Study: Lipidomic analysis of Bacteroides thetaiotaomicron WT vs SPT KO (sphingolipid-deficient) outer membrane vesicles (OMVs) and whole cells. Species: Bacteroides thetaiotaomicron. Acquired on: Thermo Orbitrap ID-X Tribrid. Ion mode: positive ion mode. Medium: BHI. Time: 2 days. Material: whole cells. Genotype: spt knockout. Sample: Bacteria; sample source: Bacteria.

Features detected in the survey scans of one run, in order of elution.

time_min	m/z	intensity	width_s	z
6.42	453.394	7.9e4	4	1
6.43	703.508	1.6e5	3	2
6.44	681.495	2.4e5	3	2
6.46	659.482	2.5e5	3	2
6.47	678.471	2.9e5	4	1
6.48	637.469	2.9e5	3	2
6.48	439.282	1.5e5	10	1
6.48	431.244	1.8e5	9	-
6.49	417.300	5.6e4	12	1
6.49	355.070	5.0e4	2	-
6.50	593.442	3.2e5	3	2
6.50	577.949	9.7e4	8	2
6.51	571.429	2.8e5	4	2
6.53	549.416	2.9e5	3	2
6.53	624.424	9.2e4	4	-
6.54	228.933	3.0e5	195	-
6.54	527.403	3.0e5	3	2
6.54	270.921	1.6e5	105	-
6.54	474.884	1.4e5	14	-
6.54	905.804	1.4e5	2	1
6.54	346.908	1.2e5	177	-
6.54	282.905	1.1e5	110	-
6.54	454.851	1.1e5	105	-
6.54	536.854	8.8e4	17	-
6.54	442.868	8.7e4	105	-
6.54	578.842	5.7e4	4	-
6.54	508.882	5.1e4	5	-
6.54	391.252	5.0e4	9	-
6.55	482.882	2.0e5	15	-
6.55	577.447	1.8e5	8	-
6.55	288.922	1.3e5	35	-
6.55	256.906	1.2e5	105	-
6.55	234.950	9.9e4	93	-
6.55	260.959	9.0e4	124	-
6.55	428.852	8.7e4	48	-
6.55	1036.771	8.3e4	3	1
6.55	478.839	7.2e4	37	-
6.55	369.384	7.1e4	3	-
6.55	432.895	6.9e4	27	-
6.55	769.450	5.9e4	4	-
6.55	669.505	5.4e4	3	-
6.55	471.841	5.3e4	14	-
6.55	1136.860	4.9e4	9	-
6.56	505.390	3.2e5	2	2
6.56	282.279	3.0e5	2	1
6.56	268.264	2.1e5	3	-
6.56	406.896	1.9e5	19	-
6.56	310.936	1.8e5	178	-
6.56	332.892	1.8e5	172	-
6.56	436.310	1.8e5	3	1
6.56	240.232	1.5e5	2	-
6.56	296.295	1.5e5	3	-
6.56	254.248	1.4e5	3	-
6.56	490.282	1.3e5	3	-
6.56	992.746	1.3e5	2	1
6.56	302.938	1.2e5	167	-
6.56	378.924	1.1e5	9	-
6.56	484.856	1.1e5	10	-
6.56	566.268	9.3e4	2	-
6.56	436.851	9.1e4	7	-
6.56	530.837	8.2e4	5	-
6.56	372.907	8.0e4	8	-
6.56	452.395	7.3e4	3	-
6.56	544.853	7.1e4	5	-
6.56	510.855	6.7e4	16	-
6.56	374.880	6.7e4	25	-
6.56	403.854	6.4e4	2	-
6.56	552.843	6.0e4	23	-
6.56	572.826	5.5e4	17	-
6.56	526.253	5.4e4	2	-
6.56	498.871	5.0e4	7	-
6.56	656.802	4.9e4	5	-
6.56	312.910	4.9e4	8	-
6.56	494.866	4.8e4	8	-
6.56	400.879	2.8e5	95	-
6.56	296.921	2.2e5	181	-
6.56	242.949	1.9e5	211	-
6.56	468.867	1.8e5	106	-
6.56	752.563	1.5e5	7	2
6.56	386.864	1.4e5	93	-
6.56	504.297	1.4e5	3	-
6.56	701.619	1.2e5	2	1
6.56	318.876	1.0e5	150	-
6.56	226.217	1.0e5	3	-
6.56	488.899	9.7e4	15	-
6.56	572.285	9.6e4	2	-
6.56	392.881	9.3e4	52	-
6.56	518.854	8.5e4	5	-
6.56	612.841	6.9e4	3	-
6.56	350.892	6.8e4	7	-
6.56	558.269	6.6e4	2	-
6.56	470.840	6.3e4	14	-
6.56	426.879	6.2e4	90	2
6.56	298.894	6.2e4	5	-
6.56	417.870	5.9e4	9	-
6.56	550.870	5.3e4	13	-
6.56	670.818	5.2e4	2	-
6.57	483.377	1.7e5	2	2
6.57	580.397	1.6e5	4	1
6.57	358.891	9.4e4	37	-
6.57	504.838	6.8e4	66	-
6.57	284.937	6.7e4	52	-
6.57	440.895	6.4e4	64	-
6.57	634.255	5.8e4	2	-
6.57	538.828	4.8e4	8	-
6.58	948.719	1.2e5	2	-
6.58	904.693	1.2e5	3	1
6.58	485.857	5.5e4	78	-
6.59	460.868	7.1e4	52	-
6.59	461.364	6.1e4	2	2
6.61	712.414	1.9e5	3	1
6.61	860.667	1.3e5	3	1
6.61	706.397	1.1e5	3	1
6.61	729.404	9.2e4	2	1
6.61	680.486	2.1e5	4	1
6.61	774.384	6.3e4	3	1
6.62	771.466	2.0e5	4	1
6.62	816.641	1.4e5	3	1
6.62	330.699	6.7e4	3	-
6.63	772.615	1.2e5	3	1
6.63	441.279	7.6e4	5	-
6.64	675.517	5.3e4	4	1
6.64	475.270	4.9e4	18	-
6.65	728.589	1.1e5	3	1
6.66	419.298	7.2e4	9	-
6.67	684.562	1.0e5	3	1
6.67	419.332	7.6e4	6	-
6.67	441.313	5.9e4	15	-
6.68	628.195	1.4e5	3	1
6.68	640.536	1.0e5	3	1
6.68	696.445	8.6e4	4	1
6.68	441.321	4.8e4	12	-
6.69	606.469	1.5e5	8	2
6.69	444.307	7.2e4	13	-
6.69	664.455	5.3e4	3	1
6.69	781.584	6.3e4	7	2
6.69	571.256	4.8e4	10	-
6.70	596.510	7.7e4	3	1
6.71	744.466	1.6e5	6	1
6.71	765.387	7.3e4	6	1
6.71	607.472	5.2e4	6	-
6.72	467.410	3.1e5	6	1
6.72	727.440	1.6e5	6	1
6.72	671.521	1.0e5	3	1
6.72	749.422	7.1e4	6	-
6.72	503.268	6.5e4	7	1
6.72	552.484	5.9e4	4	-
6.72	517.284	5.6e4	7	-
6.73	477.369	3.1e5	13	1
6.73	458.275	2.4e5	15	1
6.73	875.580	1.1e5	7	1
6.73	692.487	9.3e4	15	-
6.73	450.358	7.0e4	11	1
6.73	459.270	4.9e4	13	1
6.74	642.413	8.5e4	3	1
6.76	652.419	1.3e5	7	-
6.77	654.417	2.9e5	3	1
6.78	653.422	5.3e4	6	-
6.78	326.342	4.8e4	2	-
6.79	560.504	8.1e4	4	1
6.82	563.428	7.9e4	8	1
6.83	489.313	2.1e5	3	1
6.87	632.360	5.6e4	5	-
6.88	616.395	1.5e5	3	1
6.88	700.348	8.7e4	3	-
6.88	678.366	6.0e4	4	1
6.88	638.377	5.7e4	4	1
6.89	324.893	1.4e5	108	-
6.89	453.394	1.0e5	3	1
6.89	352.357	6.2e4	3	-
6.89	694.502	2.0e5	6	1
6.89	599.428	8.0e4	3	1
6.89	461.316	5.1e4	3	-
6.90	565.444	8.1e4	4	1
6.91	635.489	1.4e5	9	2
6.91	887.638	9.2e4	7	1
6.91	810.605	6.0e4	7	-
6.91	636.460	4.8e4	2	1
6.92	785.482	3.1e5	3	1
6.92	874.625	2.6e5	10	1
6.92	471.287	1.3e5	9	1
6.94	457.320	1.1e5	10	-
6.95	909.360	8.5e4	4	1
6.95	915.377	6.1e4	5	1
6.95	521.418	4.9e4	4	1
6.95	491.384	4.8e4	10	-
6.95	785.419	1.3e5	5	1
6.95	576.324	6.0e4	12	1
6.95	923.376	5.4e4	4	1
6.96	861.405	7.0e4	6	1
6.96	606.413	6.1e4	5	1
6.97	847.390	1.8e5	4	1
6.97	650.439	6.8e4	7	-
6.99	710.461	1.3e5	3	1
7.00	493.425	4.9e4	6	-
7.02	704.381	7.3e4	6	1
7.02	688.416	6.2e4	4	1
7.04	647.463	7.2e4	3	1
7.04	521.258	7.1e4	16	-
7.05	656.429	1.1e5	3	1
7.05	577.444	2.4e5	3	1
7.05	572.489	8.3e4	4	1
7.05	674.437	7.2e4	3	1
7.11	664.510	1.1e5	8	2
7.12	668.433	1.5e5	3	1
7.13	780.648	6.6e4	3	1
7.15	799.497	1.6e5	3	1
7.16	479.371	7.5e4	7	1
7.17	708.518	1.2e5	3	1
7.17	706.502	8.8e4	4	1
7.17	706.397	8.2e4	6	1
7.18	818.322	4.9e4	5	-
7.19	646.376	1.9e5	6	1
7.19	579.460	1.8e5	3	1
7.19	692.381	1.6e5	6	1
7.19	505.299	9.0e4	15	-
7.19	659.466	6.6e4	3	1
7.19	790.349	6.3e4	5	-
7.19	481.320	6.2e4	13	-
7.19	467.410	2.6e5	6	1
7.19	537.413	2.6e5	3	1
7.19	620.429	2.4e5	4	1
7.19	714.363	1.9e5	6	1
7.19	670.444	1.9e5	3	1
7.19	652.393	1.7e5	6	1
7.19	921.610	1.2e5	16	1
7.19	776.334	9.5e4	5	1
7.19	463.309	8.6e4	15	-
7.19	728.379	8.1e4	4	1
7.19	495.335	5.3e4	15	-
7.19	750.335	4.8e4	4	-
7.20	782.351	8.6e4	6	1
7.20	887.637	6.3e4	12	1
7.21	448.350	1.2e5	10	-
7.21	509.351	7.6e4	13	-
7.22	498.346	2.5e5	15	1
7.22	477.325	5.9e4	14	-
7.22	349.347	5.5e4	3	-
7.22	519.276	8.5e4	10	1
7.22	806.664	5.9e4	3	1
7.23	875.421	1.7e5	4	1
7.23	796.426	1.2e5	3	2
7.23	535.433	7.6e4	6	1
7.24	923.376	2.0e5	4	1
7.24	929.393	1.1e5	4	1
7.24	774.445	1.1e5	2	2
7.24	814.412	8.8e4	2	2
7.24	878.395	8.5e4	3	-
7.24	943.408	8.5e4	5	1
7.24	965.364	7.8e4	4	1
7.24	991.363	7.1e4	3	1
7.24	793.920	6.1e4	3	-
7.24	852.455	6.1e4	4	1
7.24	867.422	6.1e4	4	1
7.24	1005.379	6.0e4	4	1
7.24	937.391	1.4e5	5	1
7.24	785.435	6.2e4	4	2
7.26	661.479	1.3e5	3	1
7.26	621.445	5.3e4	4	1
7.26	664.455	8.8e4	6	1
7.27	540.426	1.5e5	3	1
7.27	657.505	1.2e5	3	1
7.28	507.441	6.4e4	5	1
7.30	702.432	1.4e5	5	1
7.30	740.379	8.8e4	5	1
7.30	718.397	1.5e5	6	1
7.30	802.349	5.0e4	3	1
7.31	693.531	1.2e5	5	2
7.31	541.387	7.0e4	3	1
7.33	834.513	5.6e4	3	1
7.34	449.360	8.7e4	4	1
7.34	427.378	8.0e4	3	-
7.34	688.453	8.9e4	4	1
7.36	553.390	1.9e5	3	1
7.36	591.460	8.5e4	13	-
7.38	512.431	3.2e5	3	1
7.38	246.944	8.7e4	190	-
7.39	467.292	7.5e4	4	-
7.41	570.473	1.6e5	3	1
7.41	450.873	8.2e4	37	-
7.41	622.473	6.5e4	2	-
7.42	456.864	5.8e4	41	-
7.42	796.366	2.2e5	5	1
7.42	894.308	8.4e4	5	-
7.42	731.387	7.6e4	3	2
7.42	864.354	6.5e4	6	1
7.43	681.386	2.2e5	3	2
7.43	804.365	1.9e5	4	1
7.43	734.396	1.6e5	4	1
7.43	810.382	1.5e5	4	-
7.43	764.350	1.5e5	4	1
7.43	813.513	1.3e5	3	1
7.43	745.369	1.3e5	4	1
7.43	858.337	1.1e5	4	1
7.43	349.673	1.1e5	4	2
7.43	549.413	9.0e4	4	1
7.43	900.325	8.5e4	4	1
7.43	1281.829	8.3e4	2	1
7.43	846.353	8.2e4	4	1
7.43	985.109	8.2e4	2	2
7.43	908.323	8.0e4	5	1
7.43	1019.104	7.9e4	3	2
7.43	721.521	6.3e4	3	-
7.43	874.326	6.1e4	4	1
7.43	718.350	6.1e4	4	1
7.43	735.386	5.7e4	2	2
7.43	719.428	5.6e4	3	-
7.43	372.676	5.3e4	6	-
7.43	712.371	5.3e4	3	-
7.43	770.368	4.8e4	3	-
7.43	746.866	4.8e4	2	-
7.44	742.395	2.9e5	5	1
7.44	790.350	2.7e5	5	1
7.44	652.409	2.6e5	2	2
7.44	670.395	2.1e5	2	2
7.44	663.400	2.1e5	3	2
7.44	1265.864	1.9e5	2	1
7.44	1309.828	1.6e5	2	1
7.44	832.338	1.4e5	4	1
7.44	872.353	1.1e5	4	1
7.44	723.387	1.0e5	4	1
7.44	1287.845	9.6e4	2	1
7.44	697.394	8.6e4	3	2
7.44	680.498	8.3e4	2	-
7.44	963.128	7.4e4	2	2
7.44	1053.097	7.1e4	2	2
7.44	952.136	6.9e4	3	2
7.44	1303.811	6.5e4	2	1
7.44	982.102	6.4e4	2	2
7.44	988.118	6.3e4	2	2
7.44	974.119	6.3e4	2	2
7.44	736.373	6.1e4	3	-
7.44	728.881	5.7e4	2	-
7.44	807.340	5.3e4	3	-
7.44	749.373	5.1e4	3	-
7.44	660.893	5.1e4	2	-
7.44	586.504	5.1e4	4	-
7.44	914.341	4.9e4	5	-
7.44	431.663	4.8e4	6	-
7.45	702.214	1.7e5	3	1
7.45	720.518	1.1e5	3	-
7.45	811.386	4.8e4	6	-
7.46	593.475	2.0e5	6	1
7.46	453.394	1.6e5	5	1
7.46	509.361	7.6e4	3	1
7.46	798.513	6.2e4	8	-
7.46	354.373	5.1e4	2	-
7.47	911.695	7.5e4	3	1
7.47	285.242	6.6e4	5	-
7.47	692.486	5.4e4	5	-
7.47	243.196	5.4e4	3	-
7.47	483.345	4.7e4	13	-
7.48	488.431	1.2e5	5	1
7.48	734.533	6.7e4	6	1
7.49	546.473	7.4e4	4	1
7.50	671.521	6.9e4	3	1
7.50	299.258	6.8e4	3	-
7.50	511.436	5.8e4	3	-
7.50	552.197	5.7e4	3	-
7.50	659.288	4.9e4	24	-
7.50	754.907	1.4e5	4	2
7.50	1390.923	1.2e5	4	1
7.50	725.930	9.5e4	3	2
7.50	569.454	7.0e4	3	-
7.50	1412.905	5.7e4	3	1
7.50	865.392	4.9e4	4	-
7.51	714.939	1.4e5	4	2
7.51	867.454	5.8e4	5	-
7.51	678.471	5.6e4	5	1
7.51	862.421	5.3e4	2	-
7.51	810.442	2.3e5	3	2
7.51	799.451	1.5e5	3	2
7.51	807.935	1.4e5	3	1
7.51	828.428	1.3e5	3	2
7.51	957.424	9.6e4	5	1
7.51	866.471	8.3e4	5	1
7.51	892.411	8.2e4	6	1
7.51	1011.396	6.0e4	4	1
7.51	637.467	5.2e4	6	-
7.51	1110.671	4.9e4	3	-
7.52	937.391	2.5e5	5	1
7.52	889.437	2.2e5	5	1
7.52	684.460	1.8e5	4	1
7.52	943.408	1.8e5	5	1
7.52	788.460	1.8e5	3	2
7.52	743.916	7.2e4	5	2
7.52	1005.379	7.2e4	5	-
7.52	461.363	6.7e4	7	-
7.53	951.407	1.7e5	5	1
7.53	521.456	1.1e5	3	1
7.53	979.379	9.2e4	6	1
7.53	549.449	9.2e4	7	1
7.53	1019.394	7.5e4	4	1
7.53	505.290	1.1e5	3	1
7.53	881.438	6.9e4	6	-
7.53	911.392	5.4e4	5	-
7.53	1047.367	5.2e4	5	-
7.54	630.505	2.2e5	3	1
7.54	719.414	1.1e5	3	-
7.54	657.443	1.0e5	3	-
